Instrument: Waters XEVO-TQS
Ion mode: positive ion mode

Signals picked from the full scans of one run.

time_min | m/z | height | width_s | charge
10.84 | 194.140 | 1.9e6 | 16 | -
10.86 | 446.000 | 3.1e6 | 12 | -
10.86 | 109.909 | 2.8e6 | 13 | -
10.86 | 148.888 | 2.1e6 | 9 | -
10.88 | 446.128 | 3.5e6 | 10 | -
10.88 | 181.211 | 2.9e6 | 24 | -
10.88 | 84.179 | 2.5e6 | 25 | -
10.88 | 445.872 | 2.2e6 | 18 | -
10.88 | 143.127 | 2.2e6 | 10 | -
10.88 | 136.087 | 2.1e6 | 7 | -
10.88 | 554.424 | 2.1e6 | 8 | -
10.89 | 57.553 | 3.9e6 | 9 | -
10.89 | 103.060 | 3.1e6 | 10 | -
10.89 | 554.552 | 2.9e6 | 5 | -
10.89 | 60.241 | 2.7e6 | 20 | -
10.89 | 56.273 | 2.3e6 | 14 | -
10.89 | 445.808 | 2.2e6 | 13 | -
10.89 | 445.744 | 2.2e6 | 13 | -
10.89 | 96.020 | 2.2e6 | 23 | -
10.91 | 117.077 | 2.9e6 | 24 | -
10.91 | 136.919 | 2.8e6 | 12 | -
10.91 | 55.568 | 2.2e6 | 22 | -
10.91 | 136.855 | 2.1e6 | 13 | -
10.91 | 88.915 | 1.9e6 | 6 | -
10.93 | 390.059 | 4.7e6 | 15 | -
10.93 | 390.507 | 3.4e6 | 7 | -
10.93 | 390.571 | 3.1e6 | 7 | -
10.93 | 177.242 | 2.1e6 | 7 | -
10.93 | 429.166 | 2.0e6 | 13 | -
10.94 | 390.251 | 4.2e6 | 14 | -
10.94 | 390.379 | 3.3e6 | 15 | -
10.94 | 279.458 | 3.1e6 | 49 | -
10.94 | 323.878 | 3.0e6 | 27 | -
10.94 | 554.680 | 2.6e6 | 14 | -
10.94 | 324.326 | 2.4e6 | 4 | -
10.94 | 390.443 | 2.3e6 | 10 | -
10.96 | 389.995 | 4.3e6 | 17 | -
10.96 | 389.931 | 4.1e6 | 17 | -
10.96 | 389.867 | 3.9e6 | 15 | -
10.96 | 165.145 | 3.4e6 | 54 | -
10.96 | 83.731 | 2.8e6 | 57 | -
10.96 | 82.707 | 2.4e6 | 6 | -
10.96 | 553.144 | 2.3e6 | 16 | -
10.96 | 279.906 | 2.0e6 | 9 | -
10.98 | 390.123 | 5.2e6 | 12 | -
10.98 | 389.803 | 3.9e6 | 19 | -
10.98 | 117.269 | 2.9e6 | 65 | -
10.98 | 193.948 | 2.8e6 | 21 | -
10.98 | 279.650 | 2.3e6 | 7 | -
10.98 | 136.791 | 1.9e6 | 18 | -
10.99 | 389.739 | 4.2e6 | 17 | -
10.99 | 390.187 | 4.1e6 | 20 | -
10.99 | 389.611 | 3.3e6 | 16 | -
10.99 | 324.454 | 2.7e6 | 16 | -
10.99 | 139.479 | 2.3e6 | 16 | -
10.99 | 563.577 | 2.2e6 | 9 | -
10.99 | 391.019 | 2.2e6 | 8 | -
10.99 | 136.983 | 1.9e6 | 7 | -
11.01 | 389.675 | 3.8e6 | 15 | -
11.01 | 390.315 | 3.5e6 | 19 | -
11.01 | 181.082 | 3.4e6 | 5 | -
11.01 | 148.760 | 2.8e6 | 18 | -
11.01 | 194.268 | 2.0e6 | 14 | -
11.03 | 219.038 | 2.0e6 | 10 | -
11.04 | 151.896 | 2.7e6 | 8 | -
11.04 | 135.831 | 2.6e6 | 5 | -
11.04 | 180.698 | 2.4e6 | 38 | -
11.04 | 135.895 | 2.2e6 | 15 | -
11.04 | 176.666 | 1.9e6 | 7 | -
11.06 | 226.142 | 3.5e6 | 24 | -
11.06 | 125.718 | 3.4e6 | 20 | -
11.06 | 279.970 | 3.1e6 | 12 | -
11.06 | 109.141 | 2.5e6 | 16 | -
11.06 | 194.076 | 2.4e6 | 15 | -
11.06 | 111.829 | 2.2e6 | 8 | -
11.06 | 149.016 | 2.1e6 | 16 | -
11.06 | 152.088 | 1.9e6 | 14 | -
11.08 | 226.078 | 4.1e6 | 23 | -
11.08 | 116.757 | 2.8e6 | 12 | -
11.08 | 84.115 | 2.7e6 | 22 | -
11.08 | 165.273 | 2.6e6 | 11 | -
11.08 | 68.113 | 2.6e6 | 15 | -
11.08 | 279.778 | 2.5e6 | 21 | -
11.08 | 575.994 | 2.5e6 | 22 | -
11.08 | 67.793 | 2.5e6 | 8 | -
11.08 | 108.821 | 2.2e6 | 20 | -
11.08 | 123.030 | 2.2e6 | 24 | -
11.09 | 225.758 | 3.3e6 | 20 | -
11.09 | 68.177 | 2.9e6 | 9 | -
11.09 | 152.472 | 2.8e6 | 28 | -
11.09 | 152.024 | 2.7e6 | 25 | -
11.09 | 125.846 | 2.7e6 | 31 | -
11.09 | 59.729 | 2.6e6 | 65 | -
11.09 | 67.729 | 2.5e6 | 15 | -
11.09 | 139.543 | 2.2e6 | 5 | -
11.11 | 226.206 | 4.2e6 | 12 | -
11.11 | 68.049 | 3.3e6 | 18 | -
11.11 | 225.822 | 3.2e6 | 25 | -
11.11 | 55.760 | 3.1e6 | 149 | -
11.11 | 540.215 | 2.9e6 | 21 | -
11.11 | 226.398 | 2.6e6 | 17 | -
11.11 | 225.630 | 2.6e6 | 7 | -
11.11 | 167.961 | 2.5e6 | 10 | -
11.11 | 142.999 | 2.5e6 | 15 | -
11.11 | 426.990 | 2.4e6 | 13 | -
11.11 | 279.522 | 2.1e6 | 7 | -
11.13 | 167.257 | 8.8e6 | 24 | -
11.13 | 125.910 | 4.2e6 | 24 | -
11.13 | 167.449 | 3.2e6 | 26 | -
11.13 | 55.888 | 3.2e6 | 114 | -
11.13 | 137.047 | 2.8e6 | 9 | -
11.15 | 166.745 | 9.4e6 | 14 | -
11.15 | 166.681 | 9.2e6 | 17 | -
11.15 | 166.617 | 8.2e6 | 20 | -
11.15 | 126.038 | 3.4e6 | 38 | -
11.15 | 151.960 | 2.9e6 | 18 | -
11.15 | 139.607 | 2.8e6 | 16 | -
11.15 | 280.162 | 2.7e6 | 17 | -
11.15 | 279.714 | 2.6e6 | 9 | -
11.15 | 280.034 | 2.6e6 | 40 | -
11.15 | 69.522 | 2.6e6 | 14 | -
11.15 | 554.744 | 2.6e6 | 10 | -
11.15 | 151.576 | 2.5e6 | 14 | -
11.15 | 96.596 | 2.4e6 | 53 | -
11.15 | 164.889 | 2.3e6 | 7 | -
11.15 | 181.146 | 2.3e6 | 6 | -
11.15 | 168.025 | 2.1e6 | 8 | -
11.15 | 126.358 | 2.0e6 | 6 | -
11.15 | 151.640 | 2.0e6 | 13 | -
11.16 | 225.694 | 3.7e6 | 19 | -
11.16 | 225.950 | 3.4e6 | 25 | -
11.16 | 126.102 | 3.3e6 | 36 | -
11.16 | 95.124 | 3.1e6 | 10 | -
11.16 | 99.860 | 3.0e6 | 29 | -
11.16 | 100.244 | 3.0e6 | 21 | -
11.16 | 55.632 | 2.9e6 | 79 | -
11.16 | 427.182 | 2.7e6 | 16 | -
11.16 | 125.654 | 2.7e6 | 14 | -
11.16 | 136.855 | 2.5e6 | 11 | -
11.16 | 167.577 | 2.2e6 | 8 | -
11.16 | 427.566 | 2.1e6 | 8 | -
11.16 | 143.255 | 1.9e6 | 9 | -
11.18 | 125.974 | 3.9e6 | 29 | -
11.18 | 564.153 | 3.6e6 | 8 | -
11.18 | 167.513 | 3.4e6 | 16 | -
11.18 | 126.230 | 3.1e6 | 14 | -
11.18 | 99.924 | 2.8e6 | 24 | -
11.18 | 426.798 | 2.5e6 | 21 | -
11.18 | 496.180 | 2.3e6 | 15 | -
11.18 | 167.897 | 2.2e6 | 8 | -
11.20 | 167.385 | 7.0e6 | 17 | -
11.20 | 166.553 | 5.3e6 | 33 | -
11.20 | 225.886 | 3.9e6 | 18 | -
11.20 | 126.166 | 3.9e6 | 19 | -
11.20 | 126.294 | 3.3e6 | 17 | -
11.20 | 226.334 | 3.1e6 | 18 | -
11.20 | 563.897 | 2.7e6 | 9 | -
11.20 | 564.217 | 2.7e6 | 9 | -
11.20 | 67.665 | 2.3e6 | 13 | -
11.20 | 194.076 | 2.2e6 | 22 | -
11.20 | 122.966 | 2.1e6 | 18 | -
11.20 | 554.552 | 2.0e6 | 14 | -
11.20 | 219.038 | 2.0e6 | 6 | -
11.21 | 563.961 | 3.6e6 | 19 | -
11.21 | 279.586 | 3.4e6 | 14 | -
11.21 | 164.697 | 3.1e6 | 14 | -
11.21 | 563.705 | 3.0e6 | 13 | -
11.21 | 564.473 | 2.3e6 | 7 | -
11.21 | 218.910 | 2.2e6 | 5 | -
11.21 | 575.802 | 2.1e6 | 21 | -
11.23 | 67.985 | 3.5e6 | 19 | -
11.23 | 226.014 | 3.4e6 | 20 | -
11.23 | 563.769 | 2.7e6 | 18 | -
11.23 | 564.345 | 2.6e6 | 16 | -
11.23 | 495.924 | 2.4e6 | 17 | -
11.23 | 108.693 | 2.2e6 | 6 | -
11.23 | 146.840 | 1.9e6 | 6 | -
11.25 | 575.930 | 2.8e6 | 9 | -
11.25 | 563.833 | 2.8e6 | 23 | -
11.25 | 117.013 | 2.7e6 | 20 | -
11.25 | 564.281 | 2.6e6 | 9 | -
11.25 | 576.250 | 2.3e6 | 16 | -
11.25 | 111.893 | 2.0e6 | 16 | -
11.26 | 564.025 | 2.8e6 | 14 | -
11.26 | 152.088 | 2.7e6 | 11 | -
11.26 | 133.143 | 2.7e6 | 23 | -
11.26 | 193.755 | 2.1e6 | 9 | -
11.28 | 194.012 | 3.0e6 | 19 | -
11.30 | 58.449 | 3.3e6 | 42 | -
11.30 | 496.052 | 2.3e6 | 23 | -
11.31 | 226.270 | 4.0e6 | 19 | -
11.31 | 323.814 | 3.8e6 | 41 | -
11.31 | 102.996 | 2.6e6 | 11 | -
11.31 | 554.680 | 2.2e6 | 21 | -
11.31 | 99.732 | 2.0e6 | 23 | -
11.33 | 489.843 | 5.7e6 | 14 | -
11.33 | 489.651 | 4.1e6 | 18 | -
11.33 | 540.343 | 3.3e6 | 13 | -
11.33 | 82.963 | 2.8e6 | 17 | -
11.33 | 323.942 | 2.6e6 | 11 | -
